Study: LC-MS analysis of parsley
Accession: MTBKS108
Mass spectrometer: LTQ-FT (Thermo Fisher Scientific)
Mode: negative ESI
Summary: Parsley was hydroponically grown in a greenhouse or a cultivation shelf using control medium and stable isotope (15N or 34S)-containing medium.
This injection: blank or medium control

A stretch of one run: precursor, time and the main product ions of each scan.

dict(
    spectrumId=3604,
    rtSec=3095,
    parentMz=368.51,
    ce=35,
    productMz=[350.04, 351.14, 219.81, 324.38, 325.14, 322.56, 351.75, 354.87, 330.03, 272.12],
    RelativeIntensity=[100, 53, 36, 30, 25, 18, 17, 13, 13, 13]
)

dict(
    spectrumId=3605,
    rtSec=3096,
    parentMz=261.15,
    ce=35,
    productMz=[243.26, 245.52, 214.95, 217.06],
    RelativeIntensity=[100, 4, 3, 2]
)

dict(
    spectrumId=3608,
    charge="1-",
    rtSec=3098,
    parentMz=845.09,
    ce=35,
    productMz=[818.20, 844.97, 809.07, 826.53, 798.68, 801.91, 630.83, 621.72],
    RelativeIntensity=[100, 75, 64, 49, 45, 44, 19, 7]
)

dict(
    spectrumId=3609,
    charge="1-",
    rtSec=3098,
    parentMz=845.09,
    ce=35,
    productMz=[839.27, 733.16, 829.41, 737.72, 719.34, 828.05, 475.14],
    RelativeIntensity=[100, 21, 21, 20, 19, 12, 9]
)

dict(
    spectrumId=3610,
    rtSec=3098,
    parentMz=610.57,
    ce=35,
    productMz=[564.03, 577.22, 587.53, 564.95, 592.34, 481.58, 549.15, 601.56, 360.19, 548.13],
    RelativeIntensity=[100, 84, 61, 57, 56, 31, 29, 28, 27, 22]
)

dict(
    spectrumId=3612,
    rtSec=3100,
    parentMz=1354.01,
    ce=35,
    productMz=[1328.56],
    RelativeIntensity=[100]
)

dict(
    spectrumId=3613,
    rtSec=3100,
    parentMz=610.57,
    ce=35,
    productMz=[564.39, 591.78, 575.27, 592.97, 539.52, 608.88, 581.73, 414.17, 514.53, 511.14],
    RelativeIntensity=[100, 45, 28, 28, 28, 28, 27, 26, 23, 23]
)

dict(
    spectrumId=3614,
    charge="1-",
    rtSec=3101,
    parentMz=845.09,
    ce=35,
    productMz=[808.94, 826.73, 799.77, 789.17, 828.53, 680.96, 803.10, 801.20, 706.90, 748.62],
    RelativeIntensity=[100, 99, 82, 50, 36, 36, 29, 29, 27, 18]
)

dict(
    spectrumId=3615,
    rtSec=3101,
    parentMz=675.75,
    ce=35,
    productMz=[562.17, 666.41, 652.47, 660.82, 279.17, 657.13, 590.97, 629.23, 527.18, 601.90],
    RelativeIntensity=[100, 54, 51, 45, 44, 35, 23, 17, 14, 8]
)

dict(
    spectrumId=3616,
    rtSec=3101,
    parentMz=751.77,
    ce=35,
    productMz=[734.06, 705.14, 702.06, 705.93, 742.15, 687.82, 723.27, 735.43, 680.07, 739.76],
    RelativeIntensity=[100, 99, 80, 77, 73, 68, 36, 31, 31, 30]
)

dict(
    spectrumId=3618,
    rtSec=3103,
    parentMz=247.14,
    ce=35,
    productMz=[229.21],
    RelativeIntensity=[100]
)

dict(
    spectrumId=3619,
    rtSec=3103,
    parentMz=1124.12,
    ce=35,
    productMz=[1088.28, 1106.30, 959.17, 1048.06, 1123.81],
    RelativeIntensity=[100, 68, 56, 34, 22]
)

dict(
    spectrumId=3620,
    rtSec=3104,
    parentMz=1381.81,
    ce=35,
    productMz=[1195.97, 1381.89, 1309.80, 1371.94],
    RelativeIntensity=[100, 20, 16, 11]
)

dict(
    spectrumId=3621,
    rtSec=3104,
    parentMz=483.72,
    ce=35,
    productMz=[437.20, 465.85, 274.97, 439.57, 435.31, 437.88, 395.14, 379.22, 311.06, 401.02],
    RelativeIntensity=[100, 63, 46, 44, 44, 40, 40, 39, 38, 37]
)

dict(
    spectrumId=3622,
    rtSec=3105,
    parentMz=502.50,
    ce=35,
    productMz=[455.93, 485.25, 483.96, 493.09, 456.95, 464.08, 466.39, 354.26, 443.35, 398.47],
    RelativeIntensity=[100, 100, 98, 68, 66, 50, 41, 40, 38, 34]
)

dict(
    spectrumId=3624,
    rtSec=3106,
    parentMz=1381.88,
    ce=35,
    productMz=[1310.66],
    RelativeIntensity=[100]
)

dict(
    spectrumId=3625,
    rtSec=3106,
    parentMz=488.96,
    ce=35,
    productMz=[381.15, 471.04, 443.22, 470.33, 453.28, 445.19, 404.13, 371.15, 452.34, 488.92],
    RelativeIntensity=[100, 8, 8, 6, 5, 4, 3, 3, 3, 2]
)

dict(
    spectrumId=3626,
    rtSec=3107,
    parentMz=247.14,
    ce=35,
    productMz=[229.21, 231.07],
    RelativeIntensity=[100, 4]
)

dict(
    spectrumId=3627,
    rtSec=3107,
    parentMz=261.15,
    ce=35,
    productMz=[243.25, 215.02, 193.07],
    RelativeIntensity=[100, 4, 3]
)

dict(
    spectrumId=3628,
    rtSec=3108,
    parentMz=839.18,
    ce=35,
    productMz=[820.87, 830.27, 817.16, 803.18, 664.66, 779.11],
    RelativeIntensity=[100, 62, 41, 23, 6, 4]
)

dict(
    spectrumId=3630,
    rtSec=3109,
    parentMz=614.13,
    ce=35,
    productMz=[567.68, 595.80, 529.33, 568.28, 590.97, 605.02, 525.94, 523.52, 358.29, 539.13],
    RelativeIntensity=[100, 85, 80, 71, 62, 47, 28, 26, 22, 21]
)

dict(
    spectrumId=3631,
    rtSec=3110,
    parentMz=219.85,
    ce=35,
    productMz=[201.97, 201.27, 175.06, 205.06, 220.00, 175.89],
    RelativeIntensity=[100, 37, 13, 7, 5, 3]
)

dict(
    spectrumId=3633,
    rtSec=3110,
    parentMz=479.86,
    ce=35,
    productMz=[433.09, 461.25, 434.01, 442.36, 406.27, 435.00, 275.94, 470.23, 461.95, 456.49],
    RelativeIntensity=[100, 91, 67, 59, 30, 27, 27, 26, 23, 22]
)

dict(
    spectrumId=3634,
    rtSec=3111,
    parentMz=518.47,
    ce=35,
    productMz=[482.29, 500.03, 500.93, 471.06, 313.99, 455.15, 472.11, 435.94, 475.20, 456.81],
    RelativeIntensity=[100, 100, 50, 43, 43, 32, 28, 24, 20, 20]
)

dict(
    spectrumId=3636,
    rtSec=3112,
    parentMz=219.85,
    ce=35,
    productMz=[201.82, 175.35, 173.06, 219.84, 191.23, 163.99],
    RelativeIntensity=[100, 9, 5, 3, 2, 2]
)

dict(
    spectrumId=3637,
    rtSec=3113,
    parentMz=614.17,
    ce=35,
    productMz=[605.92, 523.58, 567.48, 594.91, 595.62, 596.49, 538.53, 547.08, 597.14, 280.30],
    RelativeIntensity=[100, 44, 43, 36, 35, 35, 33, 28, 27, 24]
)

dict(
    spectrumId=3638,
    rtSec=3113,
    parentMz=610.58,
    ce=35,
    productMz=[592.01, 572.60, 564.33, 601.68, 593.10, 565.39, 541.96, 542.74, 539.09, 574.23],
    RelativeIntensity=[100, 94, 58, 55, 44, 40, 36, 28, 26, 26]
)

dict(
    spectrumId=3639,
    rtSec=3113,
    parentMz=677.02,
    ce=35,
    productMz=[658.63, 630.81, 602.98, 313.28, 659.44, 615.46, 638.69, 635.58, 289.33, 407.13],
    RelativeIntensity=[100, 78, 40, 22, 19, 18, 13, 7, 7, 7]
)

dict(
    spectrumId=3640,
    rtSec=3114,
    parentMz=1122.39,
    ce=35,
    productMz=[1122.08, 1102.04, 933.71],
    RelativeIntensity=[100, 80, 20]
)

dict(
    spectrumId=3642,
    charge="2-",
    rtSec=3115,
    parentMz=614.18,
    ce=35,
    productMz=[568.16, 595.98, 577.70, 593.53, 526.71, 529.53, 545.82, 385.25, 405.78, 596.71],
    RelativeIntensity=[100, 97, 55, 20, 20, 18, 15, 13, 13, 13]
)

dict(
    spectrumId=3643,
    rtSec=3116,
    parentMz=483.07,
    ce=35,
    productMz=[465.16, 473.40, 437.71, 373.05, 436.78, 439.15, 462.98, 483.06, 448.13, 311.02],
    RelativeIntensity=[100, 93, 65, 57, 54, 53, 36, 35, 27, 25]
)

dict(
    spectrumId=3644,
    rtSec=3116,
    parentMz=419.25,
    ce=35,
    productMz=[373.29, 355.30, 400.80, 337.47, 375.09, 351.07, 401.81, 383.23, 376.17, 382.03],
    RelativeIntensity=[100, 59, 39, 36, 22, 17, 17, 17, 16, 14]
)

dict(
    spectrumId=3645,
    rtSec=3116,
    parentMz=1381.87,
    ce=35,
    productMz=[1277.30],
    RelativeIntensity=[100]
)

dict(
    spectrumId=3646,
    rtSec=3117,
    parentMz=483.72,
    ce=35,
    productMz=[437.39, 438.81, 465.17, 388.03, 440.00, 412.05, 395.11, 382.11, 279.06, 448.38],
    RelativeIntensity=[100, 57, 55, 27, 15, 15, 12, 10, 10, 10]
)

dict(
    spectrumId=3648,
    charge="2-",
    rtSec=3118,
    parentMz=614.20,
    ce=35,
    productMz=[570.11, 595.46, 467.40, 551.23, 597.35, 545.87, 632.73, 568.98, 588.97, 612.07],
    RelativeIntensity=[100, 89, 78, 74, 65, 46, 41, 41, 36, 35]
)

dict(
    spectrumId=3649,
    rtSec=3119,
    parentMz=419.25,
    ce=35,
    productMz=[373.23, 401.15, 355.17, 357.15, 410.34, 384.09, 327.99, 332.50, 337.15, 359.40],
    RelativeIntensity=[100, 26, 25, 19, 16, 14, 10, 9, 7, 7]
)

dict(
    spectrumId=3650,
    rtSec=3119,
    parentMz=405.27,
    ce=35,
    productMz=[359.26, 341.45, 387.02, 326.36, 311.37, 337.06, 309.06, 194.94, 405.19, 342.33],
    RelativeIntensity=[100, 26, 18, 9, 7, 7, 7, 5, 5, 5]
)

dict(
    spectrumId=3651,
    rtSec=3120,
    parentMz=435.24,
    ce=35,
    productMz=[389.20, 367.34, 398.07, 399.36, 425.98, 391.54, 417.08, 418.10, 390.53, 415.88],
    RelativeIntensity=[100, 31, 26, 26, 23, 23, 20, 20, 18, 17]
)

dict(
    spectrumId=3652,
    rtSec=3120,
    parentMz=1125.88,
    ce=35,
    productMz=[1116.68, 1099.64, 1057.49],
    RelativeIntensity=[100, 42, 34]
)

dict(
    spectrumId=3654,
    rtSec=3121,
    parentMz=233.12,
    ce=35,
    productMz=[215.17],
    RelativeIntensity=[100]
)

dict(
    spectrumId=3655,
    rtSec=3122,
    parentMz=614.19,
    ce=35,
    productMz=[597.98, 530.03, 567.81, 525.09, 479.00, 552.73, 614.54, 392.33, 517.75, 521.07],
    RelativeIntensity=[100, 91, 90, 68, 63, 62, 54, 49, 48, 31]
)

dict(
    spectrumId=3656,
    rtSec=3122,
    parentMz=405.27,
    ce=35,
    productMz=[359.19, 341.48, 387.16, 315.34, 396.23, 382.19, 217.23, 361.02, 351.04, 369.28],
    RelativeIntensity=[100, 26, 10, 7, 6, 6, 5, 5, 4, 4]
)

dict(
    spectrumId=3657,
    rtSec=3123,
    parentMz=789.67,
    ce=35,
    productMz=[743.53, 746.01, 769.13, 789.98, 725.16, 727.77, 681.03, 693.87, 745.24, 762.13],
    RelativeIntensity=[100, 91, 72, 71, 70, 49, 41, 41, 35, 35]
)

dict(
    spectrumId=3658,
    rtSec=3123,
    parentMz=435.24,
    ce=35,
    productMz=[389.11, 416.91, 305.38, 371.50, 366.80, 336.90, 231.41, 324.13, 334.04, 400.05],
    RelativeIntensity=[100, 69, 34, 28, 25, 25, 21, 20, 20, 20]
)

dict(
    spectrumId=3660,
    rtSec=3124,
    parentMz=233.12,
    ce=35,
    productMz=[215.14, 217.19],
    RelativeIntensity=[100, 3]
)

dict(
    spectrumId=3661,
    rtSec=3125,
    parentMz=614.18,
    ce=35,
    productMz=[596.41, 567.92, 559.09, 599.01, 518.44, 524.05, 323.41, 285.89, 595.15, 585.76],
    RelativeIntensity=[100, 69, 60, 48, 44, 19, 17, 17, 16, 15]
)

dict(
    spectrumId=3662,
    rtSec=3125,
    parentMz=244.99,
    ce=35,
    productMz=[181.00, 227.13, 184.99, 200.73, 226.22, 208.78],
    RelativeIntensity=[100, 12, 10, 4, 2, 2]
)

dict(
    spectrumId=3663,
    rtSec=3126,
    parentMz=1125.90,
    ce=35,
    productMz=[995.98, 1107.46],
    RelativeIntensity=[100, 71]
)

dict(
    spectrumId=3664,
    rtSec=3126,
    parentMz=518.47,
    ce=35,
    productMz=[482.19, 455.23, 472.62, 406.94, 375.09, 425.76, 449.87, 391.52, 414.10, 500.95],
    RelativeIntensity=[100, 67, 59, 39, 35, 35, 30, 28, 26, 23]
)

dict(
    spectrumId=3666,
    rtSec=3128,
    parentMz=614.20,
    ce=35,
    productMz=[613.82, 429.32, 598.90, 595.43, 597.10, 568.27, 614.58, 394.67, 280.72, 578.03],
    RelativeIntensity=[100, 68, 64, 50, 45, 43, 40, 38, 20, 19]
)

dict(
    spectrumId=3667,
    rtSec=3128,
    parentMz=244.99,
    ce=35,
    productMz=[180.94, 227.06, 201.06, 185.18, 203.25, 209.06, 183.18],
    RelativeIntensity=[100, 26, 5, 4, 3, 2, 2]
)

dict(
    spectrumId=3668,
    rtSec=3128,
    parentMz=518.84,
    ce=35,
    productMz=[456.22, 472.57, 482.32, 500.60, 403.25, 474.22, 473.50, 476.06, 442.20, 454.29],
    RelativeIntensity=[100, 79, 45, 30, 26, 26, 20, 17, 15, 14]
)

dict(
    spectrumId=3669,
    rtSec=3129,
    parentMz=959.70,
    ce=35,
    productMz=[919.02, 943.92, 897.34],
    RelativeIntensity=[100, 29, 28]
)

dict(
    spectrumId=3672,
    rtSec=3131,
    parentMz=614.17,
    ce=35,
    productMz=[529.46, 613.93, 575.43, 591.32, 596.80, 596.02, 568.08, 487.18, 582.49, 557.81],
    RelativeIntensity=[100, 98, 88, 82, 80, 51, 51, 47, 41, 39]
)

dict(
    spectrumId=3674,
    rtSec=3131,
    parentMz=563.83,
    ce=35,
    productMz=[495.78, 517.68, 473.69, 521.98, 545.61, 516.85, 546.82, 531.43, 528.16, 269.22],
    RelativeIntensity=[100, 95, 91, 76, 72, 70, 70, 70, 58, 51]
)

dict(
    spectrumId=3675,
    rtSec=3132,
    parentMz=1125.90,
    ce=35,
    productMz=[1107.40, 1081.43],
    RelativeIntensity=[100, 50]
)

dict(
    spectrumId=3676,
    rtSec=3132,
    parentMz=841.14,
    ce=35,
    productMz=[822.95, 841.04, 832.19, 796.47, 795.49, 825.47, 620.49, 750.56],
    RelativeIntensity=[100, 88, 84, 54, 44, 31, 19, 19]
)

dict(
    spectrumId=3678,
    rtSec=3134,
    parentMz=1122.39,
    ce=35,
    productMz=[1122.49, 1077.76, 951.22, 1074.31, 1104.71],
    RelativeIntensity=[100, 49, 34, 31, 8]
)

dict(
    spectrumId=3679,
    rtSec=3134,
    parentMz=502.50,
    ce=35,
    productMz=[458.40, 493.25, 483.97, 481.15, 374.28, 466.21, 502.22, 417.89, 411.32, 377.13],
    RelativeIntensity=[100, 47, 47, 42, 39, 39, 24, 22, 22, 22]
)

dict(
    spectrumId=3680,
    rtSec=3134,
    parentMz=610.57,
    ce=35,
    productMz=[601.50, 592.26, 575.46, 593.65, 553.93, 518.11, 563.83, 564.56, 394.02, 514.15],
    RelativeIntensity=[100, 81, 49, 36, 34, 34, 31, 26, 24, 22]
)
